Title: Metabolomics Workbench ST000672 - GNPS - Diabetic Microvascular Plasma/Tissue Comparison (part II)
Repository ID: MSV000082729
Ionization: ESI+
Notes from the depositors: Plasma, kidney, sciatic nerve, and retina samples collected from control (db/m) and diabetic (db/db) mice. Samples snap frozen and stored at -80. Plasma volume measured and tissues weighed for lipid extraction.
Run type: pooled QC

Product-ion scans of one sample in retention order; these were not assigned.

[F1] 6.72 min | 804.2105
184.0743:15 281.0481:2 326.9663:4 355.0619:3 386.9724:2 400.9879:3 413.2722:5 414.2644:4 506.8922:3 520.9127:3 520.9351:4 520.9657:3 535.0246:2 580.9589:100 582.9666:11 594.9360:57 596.9674:2 599.4979:2 621.4797:10 625.0062:9 625.0311:7 638.9330:3 655.9429:2 685.0668:6 745.4515:3 745.4849:13 746.5596:3 772.5728:5 774.5743:4 784.5847:6 804.2045:81

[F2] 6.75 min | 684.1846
192.9811:6 236.9525:7 239.0040:29 252.9831:100 254.9991:35 268.9804:35 270.9925:15 297.0493:35 311.0603:6 313.0391:6 326.9647:9 341.0651:5 353.1103:6 355.0784:7 369.1027:5 386.9675:6 400.9855:18 432.9139:5 432.9316:7 433.0554:6 446.9339:19 446.9610:19 446.9859:9 460.9539:41 476.9718:5 489.0548:24 505.0764:7 505.0952:14 506.9727:44 508.9976:10 520.9545:32 533.1313:5 551.0385:7 569.0533:7 607.1728:7 684.1785:60

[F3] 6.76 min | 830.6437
184.0727:17 647.5003:10 771.4931:10 772.5846:100 810.5931:2

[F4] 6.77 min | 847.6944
184.0730:15 760.5833:100

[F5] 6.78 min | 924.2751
184.0764:3 223.0603:2 267.0035:2 281.0523:5 297.0823:2 297.0945:2 326.9585:2 328.9620:4 341.0120:5 355.0676:24 371.1018:20 429.0751:5 429.0949:12 445.1106:7 445.1381:4 446.9373:3 446.9712:3 460.9866:2 519.1361:2 534.9665:4 599.5223:5 654.9274:6 654.9520:4 656.9400:2 685.0159:2 782.5690:6 835.5868:2 836.5990:3 836.6307:3 836.6520:2 837.5992:7 837.6372:9 847.1973:4 889.2335:5 889.2546:6 924.2676:100

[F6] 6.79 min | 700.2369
73.0489:2 147.0663:3 207.0325:7 221.0845:2 223.0638:15 266.9994:25 281.0519:37 297.0830:16 341.0186:38 355.0708:100 371.1019:97 415.0377:2 429.0893:36 445.1200:54 446.9728:4 460.9503:8 503.1086:4 519.1390:8 535.0068:2 700.2338:95

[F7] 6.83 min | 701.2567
147.0682:4 207.0343:9 208.0327:4 223.0643:14 224.0640:6 267.0002:29 268.0005:16 281.0523:39 282.0529:26 297.0875:15 298.0860:9 326.9706:4 327.9670:4 341.0172:32 342.0201:38 355.0720:91 356.0704:100 371.1036:79 372.1040:97 387.9695:5 416.0351:4 429.0926:21 430.0934:33 445.1221:41 446.1234:71 446.9728:7 447.9394:4 447.9738:20 449.9726:4 460.9516:17 461.9516:35 504.1129:7 520.1494:10 521.0306:6 522.0284:13 536.0072:17

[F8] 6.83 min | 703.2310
184.0730:7 223.0663:3 268.0001:5 268.9961:6 281.0510:6 282.0527:8 283.0479:3 341.0210:3 342.0254:7 343.0147:5 344.0136:3 355.0688:11 356.0760:16 357.0686:15 358.0696:13 371.1021:9 372.1047:17 373.0977:19 374.1011:14 432.0893:9 445.1126:4 446.1187:9 447.1197:12 448.1252:14 449.9753:4 461.9557:4 462.9499:6 463.9523:7 504.1218:4 521.9510:9 522.1307:4 524.0236:5 561.5297:6 562.5290:23 567.9898:4 703.2321:100

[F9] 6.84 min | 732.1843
184.0749:10 239.0060:2 241.0006:2 252.9854:8 253.9848:3 254.9872:3 256.9968:3 268.9793:2 297.0481:3 301.0045:4 312.9876:15 313.9872:5 314.9839:13 326.9669:8 328.9646:7 359.0515:3 372.9902:10 386.9705:14 446.9398:7 446.9723:5 460.9526:25 462.9653:3 506.9399:11 506.9672:6 508.9306:2 520.9560:58 521.9527:4 522.9565:9 553.0019:15 566.9741:9 568.9807:12 580.9705:5 582.9603:8 613.0453:6 655.1185:2 732.1876:100

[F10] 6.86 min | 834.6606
86.0983:4 125.0003:11 166.0627:3 184.0734:100 184.8574:3 184.9620:5 185.1676:3 506.3610:2 524.3712:6 550.3294:3 651.5369:3 831.9399:18

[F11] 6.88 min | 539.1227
73.0491:4 147.0663:21 148.0671:13 149.0631:12 150.0644:3 207.0325:4 208.0336:3 209.0303:3 221.0853:7 222.0856:8 223.0809:9 224.0752:7 225.0622:3 265.0197:3 266.0218:4 267.0186:6 268.0182:5 281.0523:56 282.0528:90 283.0500:100 284.0504:88 326.9680:7 327.9684:13 328.9655:21 329.9655:22 341.0190:3 342.0199:9 343.0172:14 344.0172:19 416.0398:11 417.0372:23 418.0368:54 505.1072:6 506.1070:86 522.1383:67 537.4498:3

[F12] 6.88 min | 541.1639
73.0493:1 147.0663:4 148.0671:3 149.0633:5 150.0654:2 209.0294:1 222.0852:1 223.0818:3 224.0818:3 225.0655:2 267.0168:2 268.0190:2 269.0149:1 281.0521:5 282.0518:13 283.0503:29 284.0503:35 285.0485:20 286.0478:14 327.9740:1 328.9656:4 329.9654:6 330.9616:5 331.9628:4 343.0163:2 344.0172:4 345.0143:3 346.0175:3 417.0351:1 418.0361:6 419.0345:7 420.0332:15 507.1036:2 508.1051:37 524.1356:29 541.1627:100

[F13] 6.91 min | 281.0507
73.0480:3 179.0032:1 190.9940:1 191.0033:2 192.9791:1 203.0013:2 205.0156:4 207.0318:4 221.0421:1 233.9630:1 248.9883:27 252.9475:1 265.0200:28 266.9984:1 281.0523:100

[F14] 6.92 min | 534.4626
252.2678:9 264.2687:100 282.2802:26 314.9810:3 328.9755:5 415.1460:6 439.1391:15 516.5085:15

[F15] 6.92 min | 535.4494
82.0709:6 147.0671:9 221.0880:9 248.9843:7 251.0408:5 252.2812:12 253.2698:7 264.2710:60 265.2705:67 281.0491:100 299.0675:28 326.9447:3 326.9753:3 341.0163:9 341.0353:3 415.0374:56 503.1100:93 517.5071:17 519.1419:76

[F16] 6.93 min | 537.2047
73.0488:3 147.0659:18 148.0666:8 207.0325:4 208.0322:3 221.0842:8 222.0851:6 223.0629:3 224.0648:3 265.0201:5 266.0206:6 281.0515:84 282.0522:100 326.9665:14 327.9667:21 341.0179:9 342.0195:18 415.0372:11 416.0376:40 503.1071:2 504.1087:55 520.1401:42

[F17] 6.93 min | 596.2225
73.0505:5 267.0031:11 267.0334:12 269.0056:6 281.0462:6 285.0495:6 312.9529:10 312.9865:36 324.9848:6 326.9666:100 327.0468:8 339.1308:6 341.0183:19 343.0391:7 357.0575:6 369.1440:4 372.9534:15 384.9561:7 386.9662:22 387.0068:7 387.0448:15 387.0999:6 400.9839:29 401.0233:84 415.0441:8 432.9891:25 445.0828:5 446.9733:11 447.1011:6 453.0164:8 475.0751:25 489.0541:16 519.1468:4 535.9901:4 579.1896:21 596.2219:50

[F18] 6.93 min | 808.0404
124.9999:2 146.9825:3 184.0739:77 185.0771:7 603.5298:4 625.5192:21 628.9863:2 656.9357:2 749.5096:26 786.6036:59 787.6022:100 788.6089:39 806.0093:3

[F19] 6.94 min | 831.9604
184.0726:45 185.0783:4 252.9834:4 271.0029:4 326.9709:5 520.9161:5 520.9598:4 520.9806:3 522.9621:4 580.9402:4 580.9700:3 594.9244:4 594.9503:3 625.0773:6 649.4902:6 649.5126:13 649.5309:12 744.5823:11 772.5685:6 773.4817:7 773.5173:47 786.6160:24 810.6042:100 810.6562:2 811.6061:81 812.5806:10 812.6019:26 812.6231:6

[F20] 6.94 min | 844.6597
184.0734:14 786.6011:100 844.6531:21

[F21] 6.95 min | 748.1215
184.0749:85 266.9948:7 299.0068:8 326.9743:5 355.0542:5 355.0724:13 356.0710:10 357.0709:8 371.1034:11 372.1066:6 372.9933:12 373.1055:18 386.9675:26 432.9880:7 446.9404:7 446.9754:56 460.9525:24 506.9482:6 510.9915:4 520.9592:95 522.9540:8 524.9478:11 552.9008:5 566.8937:11 566.9244:13 569.0063:4 580.9524:89 580.9846:20 582.9769:4 594.9391:40 607.5441:5 626.9810:82 628.9886:6 639.0830:6 640.9537:18 748.1302:100

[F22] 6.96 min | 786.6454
86.0977:5 125.0001:13 166.0629:3 184.0733:100 184.8584:8 184.9663:5 185.0649:8 185.1684:6 502.3300:4 506.3622:3 524.3716:10 603.5341:4 784.0952:26

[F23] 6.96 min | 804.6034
184.0731:62 185.0723:4 185.0819:2 502.3223:4 506.3564:11 526.3405:4 594.9486:4 621.4938:16 662.4369:12 663.5617:8 745.4484:4 745.5005:30 760.5843:4 786.6096:55 787.5888:27 787.6235:38 788.6052:100 788.6287:35

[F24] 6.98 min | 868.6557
184.0734:10 810.6022:100 868.6494:28

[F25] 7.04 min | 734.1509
184.0732:52 252.9823:5 298.9263:4 298.9478:2 299.0063:14 312.9531:4 312.9857:10 314.9905:2 326.9601:3 358.9364:5 359.0101:7 372.9602:4 372.9873:9 386.9695:30 386.9952:5 432.9951:29 446.9407:13 446.9830:6 460.9207:2 460.9521:12 460.9892:2 506.9430:5 506.9795:13 520.9180:3 520.9559:32 522.9563:5 566.9581:7 566.9755:5 580.9650:8 593.5356:2 612.9813:3 613.0074:3 654.9434:2 657.0727:2 732.2294:3 734.1526:100

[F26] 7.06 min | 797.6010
184.0728:37 502.3295:4 603.5384:3 625.5164:11 656.5674:4 749.5097:15 750.5129:2 786.5996:100 787.6047:21

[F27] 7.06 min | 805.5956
184.0730:15 386.2743:11 443.2542:7 447.2848:6 460.9449:6 502.3290:100 503.3219:10 504.3065:6 506.2928:5 506.3568:83 507.3615:9 520.9581:7 521.2929:7 523.3142:5 526.2911:8 527.2857:7 566.9047:10 580.9276:15 594.9377:29 603.5309:44 604.5431:6 626.9712:8 640.9611:24 654.9321:10 663.4340:32 663.9413:15 664.2545:8 665.4591:6 718.5749:5 746.4874:5 761.4457:5 765.4726:19 766.4669:8 769.5103:5 786.5957:30 803.0142:6

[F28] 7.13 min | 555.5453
252.2680:2 253.2731:3 264.2698:14 265.2716:31 266.2744:26 267.2793:8 283.2827:4 284.2828:4 507.5240:3 519.5229:9 535.5277:7 537.5334:100 555.5454:20

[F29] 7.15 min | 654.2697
267.0001:4 285.0472:2 312.9502:3 326.9654:25 341.0161:4 384.9580:2 386.9715:4 400.9854:100 403.0359:7 432.9922:5 445.0858:9 446.9716:29 451.0060:5 475.0379:2 475.0713:7 489.0545:37 491.0733:4 533.1207:5 535.1331:19 577.1841:3 637.2411:3 654.2617:54

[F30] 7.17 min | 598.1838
73.0490:3 193.0542:4 223.0849:4 252.9829:8 253.0218:11 253.0511:3 266.9997:8 267.0394:9 269.0497:3 298.9379:8 299.0092:8 310.9777:3 312.9509:13 312.9863:33 326.9682:18 327.0018:18 327.0393:27 329.0527:3 341.0161:5 341.0566:3 355.0627:3 356.0718:4 357.0710:8 359.0100:15 372.9933:37 386.9729:34 387.0023:6 387.0469:16 400.9869:16 401.0259:4 447.0461:27 461.0214:9 521.1106:4 581.1528:4 595.9340:5 598.1835:100

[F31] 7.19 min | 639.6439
88.1130:44 252.9891:2 264.2666:11 281.2533:4 285.2850:3 341.3021:22 355.2864:15 386.9891:6 401.9861:2 534.5331:24 552.5280:10 621.5467:100 622.3094:4 622.3380:3 639.6391:97

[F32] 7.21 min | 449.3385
59.0641:51 326.9643:2 386.9381:1 386.9576:4 386.9784:2 449.3358:100

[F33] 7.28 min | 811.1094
125.0001:3 184.0741:100 185.0775:6 786.5978:3 787.5988:3 808.5837:3 809.0064:2 809.5862:4 811.1207:5

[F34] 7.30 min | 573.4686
59.0637:27 300.2235:5 401.0074:5 556.4393:5 573.4712:100

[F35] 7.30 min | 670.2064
147.0685:5 239.0095:5 252.9837:10 267.0413:3 268.9927:5 326.9665:12 328.9671:4 353.0575:5 386.9664:39 388.9738:6 400.9852:8 401.0063:6 411.3041:6 411.3271:6 413.0320:6 413.0679:4 433.0004:21 434.9919:4 446.9168:4 446.9707:100 447.9651:4 448.9718:12 460.9571:42 460.9854:11 475.0022:10 521.0096:18 521.0383:9 521.0520:4 523.0421:8 523.4706:14 535.0234:11 549.0263:5 549.0539:10 593.0670:5 635.5449:9 653.1199:27

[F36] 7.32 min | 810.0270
146.9805:2 184.0728:100 312.9836:2 386.9713:2 388.9696:3 446.9555:3 462.9481:4 465.2454:2 506.9749:3 508.9654:3 520.9492:2 522.9527:4 581.5388:2 582.9374:6 595.9164:3 596.9243:5 596.9437:3 604.5526:4 626.5186:13 627.5285:3 642.9120:3 642.9476:5 655.9385:2 656.9359:7 668.5720:2 688.9657:3 688.9996:4 750.5193:15 751.5168:3 751.5463:3 784.5799:7 785.5510:3 785.5806:5 786.5992:3 807.9992:3 810.0291:2

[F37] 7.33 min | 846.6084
184.0735:80 663.5369:18 759.5781:8 763.5847:3 763.6131:3 787.5300:23 787.6056:7 788.6078:100 812.6162:4

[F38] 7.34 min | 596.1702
73.0500:2 147.0673:3 221.0844:11 267.0030:13 281.0519:14 326.9706:3 341.0126:2 355.0702:66 388.0003:1 400.9793:12 415.0384:7 489.0440:3 535.9577:2 561.4816:2 577.1069:2 577.1285:5 596.1699:100

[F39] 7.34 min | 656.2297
73.0482:4 207.0702:4 252.9849:3 253.0233:4 267.0029:9 267.0342:5 298.9373:5 312.9550:11 312.9866:20 315.0040:3 324.9873:3 326.9656:38 327.0022:16 327.0420:7 341.0190:11 370.9408:3 372.9901:36 386.9676:100 387.0409:11 387.1041:3 400.9842:76 445.0804:3 446.9414:3 446.9739:4 447.0459:31 447.0986:2 461.0255:36 475.0036:16 493.0003:6 507.1010:3 535.0812:25 537.1008:3 549.0522:3 621.5463:3 639.1990:14 656.2266:94

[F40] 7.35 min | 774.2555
147.0655:2 184.0732:4 207.0325:3 221.0846:3 223.0629:7 266.9995:15 281.0519:24 297.0837:13 341.0190:31 355.0709:79 371.1021:87 415.0377:3 429.0899:35 445.1211:52 503.1090:6 519.1405:10 774.2523:100
